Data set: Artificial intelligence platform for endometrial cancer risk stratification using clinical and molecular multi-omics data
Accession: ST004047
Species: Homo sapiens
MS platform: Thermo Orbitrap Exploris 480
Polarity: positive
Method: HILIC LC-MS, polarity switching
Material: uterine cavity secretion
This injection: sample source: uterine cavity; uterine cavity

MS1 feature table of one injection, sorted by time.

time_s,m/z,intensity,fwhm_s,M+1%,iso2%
428,204.123,2.7e6,3,-,-
428,156.042,1.3e6,5,-,-
428,244.954,1.2e6,3,-,-
428,625.789,9.0e5,12,-,-
428,146.118,6.8e5,9,-,-
428,572.807,6.5e5,13,-,-
428,305.157,5.9e5,6,-,-
429,137.071,1.3e6,60,-,-
429,194.920,7.5e5,13,-,-
429,324.902,7.2e5,11,-,-
430,349.225,4.4e6,3,-,-
430,332.895,1.3e6,25,-,-
430,366.913,8.5e5,13,-,-
430,290.885,7.8e5,27,-,-
430,284.910,7.2e5,13,-,-
430,737.504,7.2e6,3,34,-
430,665.424,6.6e6,3,-,-
430,577.371,6.6e6,3,-,-
430,709.450,6.0e6,3,-,-
430,781.530,5.0e6,3,-,-
430,753.476,4.7e6,3,-,-
430,422.885,4.2e6,23,8,-
430,385.293,3.9e6,3,-,-
430,825.555,3.9e6,3,-,-
430,552.811,2.5e6,14,-,-
430,341.266,1.5e6,7,-,-
430,568.842,1.5e6,15,-,-
430,457.350,1.3e6,4,-,-
430,678.771,6.2e5,13,-,-
430,578.842,5.8e5,12,-,-
431,274.911,7.3e6,25,-,-
431,356.913,5.5e6,23,-,-
431,764.739,2.5e6,13,12,-
431,870.703,1.8e6,13,-,-
431,650.845,1.3e6,19,-,-
431,300.941,1.1e6,13,-,-
431,976.668,9.5e5,13,-,-
431,1016.661,6.6e5,11,-,-
431,406.906,5.8e5,15,-,-
431,886.679,5.8e5,7,-,-
432,380.875,3.4e6,15,-,-
432,446.847,3.2e6,19,7,-
432,658.775,3.1e6,11,-,-
432,462.878,2.5e6,19,9,-
432,528.850,2.2e6,18,-,-
432,698.767,1.9e6,13,-,-
432,592.803,1.6e6,13,-,-
432,218.938,1.6e6,14,-,-
432,327.080,1.4e6,4,-,-
432,634.814,1.4e6,15,-,-
432,674.806,1.1e6,13,-,-
432,822.741,9.2e5,14,-,-
432,356.856,8.4e5,24,-,-
432,711.757,8.3e5,11,-,-
432,756.750,7.9e5,5,-,-
432,217.105,7.9e5,49,-,-
432,261.131,7.1e5,19,-,-
432,250.892,6.5e5,29,-,-
432,390.874,6.4e5,9,-,-
432,371.043,6.2e5,4,-,-
432,372.888,6.1e5,21,-,-
432,650.789,6.1e5,9,-,-
432,234.918,5.4e6,29,-,-
432,340.882,5.0e6,23,4,-
432,95.061,3.5e6,7,-,-
432,370.052,3.1e6,13,-,-
432,486.839,2.1e6,18,-,-
432,616.319,1.2e6,5,77,-
432,349.062,8.6e5,4,-,-
432,638.301,6.9e5,4,71,-
432,173.079,6.8e5,40,-,-
433,112.087,5.9e6,15,-,-
433,120.102,2.6e6,36,-,-
433,605.328,1.8e6,5,50,-
433,276.119,1.8e6,6,-,-
433,414.016,1.6e6,10,-,-
433,320.083,1.2e6,5,-,-
433,627.310,9.1e5,4,68,-
433,649.291,5.7e5,5,-,-
433,392.034,2.3e6,12,-,-
433,204.123,2.3e6,3,-,-
433,298.101,2.0e6,6,12,-
433,163.116,6.1e5,11,-,-
433,438.860,6.0e5,25,-,-
434,342.065,9.4e5,6,-,-
435,95.061,2.9e6,12,-,-
435,110.071,2.7e6,35,6,-
436,348.071,6.6e6,14,11,-
436,156.077,6.0e6,35,6,-
436,611.027,2.2e6,7,18,-
436,633.009,1.9e6,6,19,-
436,310.114,1.2e6,5,-,-
436,637.325,1.2e6,7,71,-
436,112.051,9.1e5,7,-,-
436,313.065,7.3e5,4,-,-
437,332.095,2.0e6,5,16,-
437,346.041,1.9e6,5,-,-
437,654.990,1.1e6,7,26,-
437,354.077,9.7e5,5,-,-
437,681.101,9.0e5,5,-,-
437,368.023,8.7e5,5,-,-
437,206.941,8.0e5,18,-,-
437,741.390,8.0e5,5,74,-
437,477.251,7.9e5,6,52,-
437,331.111,6.5e5,7,-,-
438,626.334,3.1e6,6,60,-
438,426.992,2.5e6,7,11,-
438,405.010,1.6e6,7,-,-
438,589.045,1.1e6,6,20,-
438,776.837,1.0e6,5,93,-
438,648.316,9.6e5,7,-,-
438,748.718,8.4e5,5,122,-
438,590.815,7.4e5,7,29,-
438,726.735,7.2e5,6,130,-
438,756.045,7.2e5,5,119,-
438,1089.600,6.5e5,5,110,-
438,379.038,6.1e5,5,-,-
438,787.828,6.9e6,4,81,-
438,798.819,2.6e6,5,75,-
438,809.810,9.1e5,5,82,-
438,335.074,7.6e5,5,-,-
439,164.930,1.4e6,7,-,-
439,550.128,6.6e6,7,21,9
439,612.102,2.6e6,7,21,10
439,634.084,2.1e6,7,26,11
439,656.066,2.0e6,7,23,-
439,259.979,1.6e6,6,-,-
439,299.971,1.0e6,6,-,-
439,357.056,6.5e5,5,-,-
440,590.120,5.7e6,8,25,11
440,216.015,3.0e6,6,-,-
440,237.997,2.1e6,6,-,-
440,136.048,1.5e6,7,-,-
440,178.059,1.0e6,32,-,-
440,369.007,6.8e5,11,-,-
440,184.959,5.7e5,13,-,-
440,234.025,5.7e5,6,-,-
441,429.319,8.6e5,7,31,-
441,321.953,5.7e5,6,-,-
442,568.138,1.5e6,7,28,14
442,664.117,5.9e6,6,24,6
442,686.809,1.7e6,4,59,-
442,675.818,1.6e6,4,51,-
442,473.345,1.0e6,7,-,-
442,605.424,7.8e5,7,35,-
442,649.451,6.9e5,10,42,-
442,781.529,5.8e5,5,-,-
443,114.066,1.9e6,40,-,-
443,586.033,1.8e6,7,19,-
443,686.099,1.6e6,6,27,-
443,564.051,1.5e6,7,19,-
443,608.015,1.3e6,6,20,-
443,542.069,7.5e5,7,-,-
443,524.058,6.0e5,6,-,-
444,246.157,1.3e6,9,-,-
444,708.081,7.9e5,5,-,-
444,643.293,5.7e5,4,50,-
444,123.055,5.5e6,6,8,-
444,346.028,1.4e6,12,-,-
444,368.010,8.6e5,9,-,-
444,632.302,6.9e5,3,55,-
444,356.076,5.9e5,5,-,-
445,555.793,8.4e5,5,41,-
445,333.251,1.3e6,3,-,-
446,229.119,1.4e6,7,-,-
447,345.071,1.3e6,11,-,-
448,687.196,3.2e6,11,28,9
448,324.046,1.3e6,15,9,-
451,511.097,8.4e5,6,-,-
451,365.203,7.4e5,9,-,-
452,489.115,1.6e6,6,18,-
452,310.177,7.4e5,8,-,-
452,656.145,6.7e5,5,-,-
452,450.019,2.3e6,14,11,-
452,427.225,5.7e5,5,-,-
453,493.983,8.6e5,12,-,-
453,299.085,8.5e5,5,-,-
453,533.079,6.7e5,6,-,-
453,450.128,6.0e5,5,-,-
454,428.037,4.0e6,17,12,-
454,472.001,1.4e6,13,13,-
454,277.104,1.3e6,5,-,-
454,506.099,1.3e6,5,22,-
454,528.081,6.2e5,5,-,-
454,484.117,1.9e6,5,20,-
454,346.041,1.1e6,7,-,-
454,112.051,7.7e5,18,-,-
454,324.059,7.0e5,6,-,-
454,368.023,6.2e5,7,-,-
456,118.086,4.5e6,20,-,-
456,132.077,2.9e6,25,-,-
456,204.123,1.9e6,3,-,-
456,574.295,1.4e6,6,31,-
457,744.323,3.3e6,5,77,-
457,733.331,2.2e6,5,81,-
457,644.494,8.9e5,3,-,-
457,688.521,8.1e5,3,-,-
457,556.442,8.0e5,3,-,-
457,600.468,7.8e5,3,-,-
457,732.547,6.2e5,3,-,-
